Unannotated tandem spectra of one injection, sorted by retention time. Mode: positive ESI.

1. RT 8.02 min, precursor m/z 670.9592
<peaks>
118.9767/524
127.1188/562
184.8971/331
229.1875/462
304.9245/343
305.1376/531
343.1272/206
344.7722/468
346.1604/206
363.2840/624
387.2454/275
414.2689/468
423.0954/375
428.1113/468
463.2242/231
478.9781/375
622.0172/319
623.0383/999
632.0726/212
</peaks>

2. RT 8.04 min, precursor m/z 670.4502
<peaks>
124.0768/85
153.0058/113
162.8986/118
174.0831/69
281.2836/91
284.8156/62
304.7850/108
365.9699/96
374.2805/78
391.3146/122
392.2989/108
395.2417/86
478.9954/90
496.2313/67
527.0768/120
582.8445/95
608.9362/80
622.0305/241
623.0383/310
667.4287/168
668.2723/116
670.4573/999
</peaks>

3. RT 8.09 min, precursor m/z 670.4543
<peaks>
117.0979/87
172.0942/57
186.1276/67
284.8103/50
313.1983/40
338.3038/50
346.8033/48
368.9803/40
393.1349/60
415.2325/40
484.9904/37
512.1673/45
525.3710/50
552.2039/65
583.0327/55
615.8300/41
619.3830/37
622.0291/161
622.1508/42
639.4371/44
644.5858/47
670.4512/999
</peaks>

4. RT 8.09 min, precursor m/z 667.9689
<peaks>
157.1167/179
175.1348/143
193.1132/145
223.0359/139
233.1677/130
249.1159/122
269.0397/156
284.1697/158
326.7675/162
331.1894/126
341.2223/168
353.2267/132
359.0309/128
371.2456/126
482.9813/128
523.3817/156
622.0283/999
623.0443/231
643.5582/114
643.5925/235
647.1217/143
648.9552/164
</peaks>

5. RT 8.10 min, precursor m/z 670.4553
<peaks>
191.9675/62
210.0524/61
242.8464/41
303.1409/60
329.8154/38
371.2522/37
389.2571/63
410.9594/51
447.2796/50
477.3436/36
487.3448/72
493.3468/59
504.6920/58
505.3401/41
531.3297/104
549.4797/63
622.0264/111
622.4525/39
623.2261/41
631.3692/47
654.5045/44
670.4573/999
</peaks>

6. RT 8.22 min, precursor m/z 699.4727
<peaks>
191.2104/75
197.1243/139
248.2428/104
283.1747/120
285.8180/62
291.2273/76
311.2936/68
315.9330/69
332.8591/118
399.2488/121
414.0116/111
437.3208/73
447.2854/87
463.7086/97
504.6653/62
529.2383/65
530.2261/94
530.3546/97
560.9078/61
657.1244/124
661.4110/128
699.4659/999
</peaks>

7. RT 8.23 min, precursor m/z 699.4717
<peaks>
175.1335/155
186.1296/170
229.0873/126
231.0676/163
232.9042/146
236.8832/135
243.9809/91
283.1889/155
283.8652/113
297.8601/86
303.0169/136
376.8209/87
395.2467/119
402.0750/126
410.1557/74
447.2990/79
466.9195/108
505.3183/153
633.7291/103
693.0444/84
696.4734/212
699.4785/999
</peaks>

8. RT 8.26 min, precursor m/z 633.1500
<peaks>
150.0531/57
167.0592/47
177.1056/54
205.0418/48
225.0628/42
251.1585/39
255.9561/39
267.9991/40
270.0048/50
272.9722/51
281.0532/64
326.9843/48
355.0816/69
356.0647/57
357.0689/104
358.0818/41
362.0117/42
363.0359/42
477.3781/56
541.1224/46
616.1338/51
633.1528/999
</peaks>

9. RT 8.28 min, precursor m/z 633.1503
<peaks>
151.0427/33
207.0351/25
223.0667/46
224.0623/23
225.0766/49
269.0043/49
282.9338/23
285.0064/34
299.0567/65
299.0843/38
301.0674/24
324.9876/27
341.2730/30
343.0219/45
355.0729/36
356.0613/31
357.0680/75
361.0601/30
362.0251/40
431.0771/24
464.2799/33
633.1458/999
</peaks>

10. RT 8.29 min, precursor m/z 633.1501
<peaks>
207.0327/76
216.0832/76
221.9430/82
227.0397/73
267.0050/110
269.0063/64
282.0682/69
283.0690/78
284.8344/67
288.1464/98
300.0661/72
301.0562/88
346.9705/104
349.1192/81
355.0672/126
373.0770/72
388.2775/86
398.8587/71
490.9947/76
569.0348/79
613.4352/79
633.1518/999
</peaks>

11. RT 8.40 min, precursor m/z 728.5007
<peaks>
157.1310/137
181.9506/72
190.9007/97
273.8947/60
284.7808/86
308.8101/57
329.2111/80
329.3149/75
344.7821/117
355.1428/60
382.0356/98
384.1886/64
422.8806/69
487.3303/86
508.2592/118
565.3344/64
569.4669/97
608.6010/81
647.3121/90
682.5464/59
725.2894/69
728.4971/999
</peaks>

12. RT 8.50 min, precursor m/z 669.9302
<peaks>
115.0737/243
144.0687/124
165.9216/190
168.9856/216
169.0842/175
263.0099/365
266.8485/130
284.9985/136
308.9996/151
342.7784/127
381.0679/202
393.2881/142
420.9418/204
426.7770/219
446.7216/329
503.3479/172
538.3514/160
622.0233/999
623.0213/127
623.0813/264
634.9069/127
669.9208/486
</peaks>

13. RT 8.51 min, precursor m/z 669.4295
<peaks>
200.8517/97
284.8100/205
350.8047/86
415.9112/82
445.0774/94
455.7676/88
469.1945/79
473.2874/86
475.6556/93
483.3413/69
502.2284/91
515.0095/79
517.9589/135
567.7837/112
576.0975/94
604.9791/124
612.5643/93
622.0393/518
644.5874/91
646.9560/142
667.4644/80
669.4362/999
</peaks>

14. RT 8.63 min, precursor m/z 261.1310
<peaks>
149.0717/134
182.0797/61
188.0676/99
217.0748/82
233.9091/47
245.1033/82
259.1154/103
261.1318/999
</peaks>

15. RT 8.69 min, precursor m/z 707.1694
<peaks>
184.8853/43
189.0726/34
223.0682/41
225.0604/84
227.0483/51
240.0938/28
246.8448/28
281.0512/32
282.0421/34
282.0598/33
284.0473/32
285.9973/36
299.0587/49
299.0871/39
342.0311/34
355.0698/99
357.0692/65
371.1587/43
482.1851/31
547.4186/31
561.3912/33
707.1671/999
</peaks>

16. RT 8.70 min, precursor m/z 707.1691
<peaks>
148.0660/27
180.9449/25
207.0359/38
209.0282/28
223.0640/38
225.0646/40
229.0482/30
267.0064/36
282.0485/54
283.0524/32
299.0601/53
301.0525/30
355.0702/33
356.0676/58
357.0635/102
358.0687/44
359.0243/24
360.0254/34
361.0422/31
374.2382/25
469.1645/27
707.1660/999
</peaks>

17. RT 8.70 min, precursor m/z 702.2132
<peaks>
167.0573/188
223.0627/295
224.0652/146
225.0460/327
227.0424/158
267.0021/145
281.0534/158
282.0490/131
285.0083/360
299.0592/467
300.0608/155
341.0183/213
342.0170/109
355.0690/999
356.0680/320
357.0717/165
359.0284/548
361.0309/129
371.0961/188
400.9874/109
429.0901/194
430.0872/113
</peaks>

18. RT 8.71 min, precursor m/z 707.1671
<peaks>
203.0450/27
205.1390/20
224.0642/21
225.0447/35
249.1508/22
265.7758/20
268.9919/30
287.0171/30
297.0772/22
299.0631/53
325.9837/30
343.0192/23
355.0670/39
356.0818/37
357.0675/59
358.0825/22
359.0335/30
362.0368/22
429.1247/21
490.0211/21
663.0217/19
707.1741/999
</peaks>

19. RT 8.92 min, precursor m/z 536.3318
<peaks>
167.0447/93
233.0799/110
253.0365/295
264.9674/83
282.2528/88
282.2888/144
305.8032/92
309.1024/600
312.3733/99
318.7899/102
363.7848/189
365.1674/999
366.1647/117
366.2440/140
375.1605/102
383.1581/86
403.1126/96
415.7984/92
421.2310/165
499.2644/86
533.2733/117
533.3239/89
</peaks>

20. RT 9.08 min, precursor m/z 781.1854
<peaks>
223.0608/59
269.9687/34
282.0481/35
283.0417/50
285.0179/42
286.0119/44
299.0643/101
300.0532/34
301.0591/45
304.0201/35
341.0172/62
341.0486/35
355.0750/34
357.0671/141
359.0204/49
361.0233/50
371.1073/41
373.1109/37
375.0849/44
445.1240/34
446.1102/34
781.1829/999
</peaks>

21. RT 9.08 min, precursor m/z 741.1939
<peaks>
147.0642/452
148.0674/239
149.0451/694
167.0529/209
221.0840/197
222.0904/262
239.0954/293
281.0502/961
282.0492/188
283.0406/320
299.0609/999
300.0643/460
301.0585/180
341.0125/698
342.0146/221
355.0693/777
359.0300/990
361.0257/197
415.0329/372
417.0295/210
429.0948/318
503.1142/232
</peaks>

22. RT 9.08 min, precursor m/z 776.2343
<peaks>
149.0424/100
223.0637/410
225.0442/128
266.9950/70
281.0509/228
285.0110/173
286.0099/59
297.0807/72
299.0645/294
301.0621/71
341.0204/167
355.0720/999
356.0693/163
357.0732/100
359.0245/314
360.0282/121
361.0268/72
371.1010/102
372.0999/61
429.0937/115
430.0947/63
445.1307/108
</peaks>

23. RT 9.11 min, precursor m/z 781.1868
<peaks>
169.0546/114
173.0858/88
192.0212/91
223.0622/137
225.0483/110
267.0140/110
268.0033/107
277.1492/99
281.0526/88
283.0342/80
284.8135/127
300.0574/300
302.0557/119
342.9958/82
355.0619/88
356.0643/81
357.0652/101
359.0325/113
371.1037/86
372.0990/83
467.1420/90
781.1841/999
</peaks>

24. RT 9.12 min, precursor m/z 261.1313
<peaks>
158.1018/89
174.0047/107
202.1321/74
203.1506/151
217.8792/82
218.8629/89
242.1681/80
261.1289/999
</peaks>

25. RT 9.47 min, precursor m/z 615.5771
<peaks>
112.1174/110
115.0752/109
124.0981/130
162.1721/87
207.1037/95
384.1623/100
396.9573/70
406.9641/117
448.2452/100
506.5320/85
547.3026/122
574.2193/130
615.5726/999
</peaks>

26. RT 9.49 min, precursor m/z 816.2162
<peaks>
147.0655/145
149.0451/143
167.0477/205
221.0860/488
225.0436/166
237.1295/114
239.0943/599
240.1020/117
267.0025/221
281.0483/168
285.0136/227
286.0089/121
299.0618/694
300.0724/149
302.0633/276
341.0195/146
345.9716/154
355.0710/999
356.0678/389
357.0663/305
359.0244/120
429.1006/127
</peaks>

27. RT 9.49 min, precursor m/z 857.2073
<peaks>
169.0359/84
179.1059/55
210.0281/54
226.0622/77
238.0677/60
287.0374/62
299.0719/91
303.0540/60
342.0151/59
356.0775/70
357.0626/89
357.0894/105
358.0630/88
360.0745/65
372.1016/97
375.0966/53
429.2829/77
434.0853/74
506.0900/66
854.6997/55
855.1990/999
857.2095/881
</peaks>

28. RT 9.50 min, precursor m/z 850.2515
<peaks>
221.0839/84
223.0620/416
224.0670/89
225.0423/88
239.0953/89
281.0526/244
285.0103/214
297.0834/119
299.0628/215
300.0637/118
341.0178/498
355.0693/999
356.0732/400
357.0710/275
359.0326/351
360.0304/223
371.0985/461
372.1067/93
373.0960/86
429.0921/315
430.0911/87
446.1299/103
</peaks>

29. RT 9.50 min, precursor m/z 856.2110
<peaks>
175.1375/92
192.0791/73
223.0617/98
270.0135/83
284.8080/69
299.0691/210
301.0527/69
342.9975/89
355.0675/207
356.0629/180
357.0751/140
358.0812/73
359.0659/81
361.0269/94
372.1017/88
373.0943/135
374.1031/77
432.0876/129
492.9100/75
630.3899/73
853.5369/73
856.2051/999
</peaks>

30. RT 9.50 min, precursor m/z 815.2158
<peaks>
149.0461/358
167.0556/437
195.0017/353
221.0843/906
239.0924/358
281.0487/484
283.0541/192
285.0070/339
286.0148/337
299.0595/757
300.0612/213
326.9711/225
341.0234/294
355.0671/999
356.0731/688
357.0829/204
359.0271/283
360.0339/251
373.0759/192
415.0384/442
417.0341/256
418.9998/344
</peaks>

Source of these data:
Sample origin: Vibrio coralliilyticus
Acquired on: maXis
Study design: Oculina patagonica corals and the pathogens Vibrio mediterranei and Vibrio coralliilyticus were studied alone and together, in petri-dish cultures and in coral experiments at 20 and 28 °C. Corals were uninfected, infected, or exposed to vibrios enclosed in dialysis membranes. The aim was to see how Vibrio competition changes coral metabolomes.
Sample: setting: 28 °C; treatment: monoculture; method: C18 reversed phase, ESI positive, maXis Q-TOF; material: bacterial culture
Study: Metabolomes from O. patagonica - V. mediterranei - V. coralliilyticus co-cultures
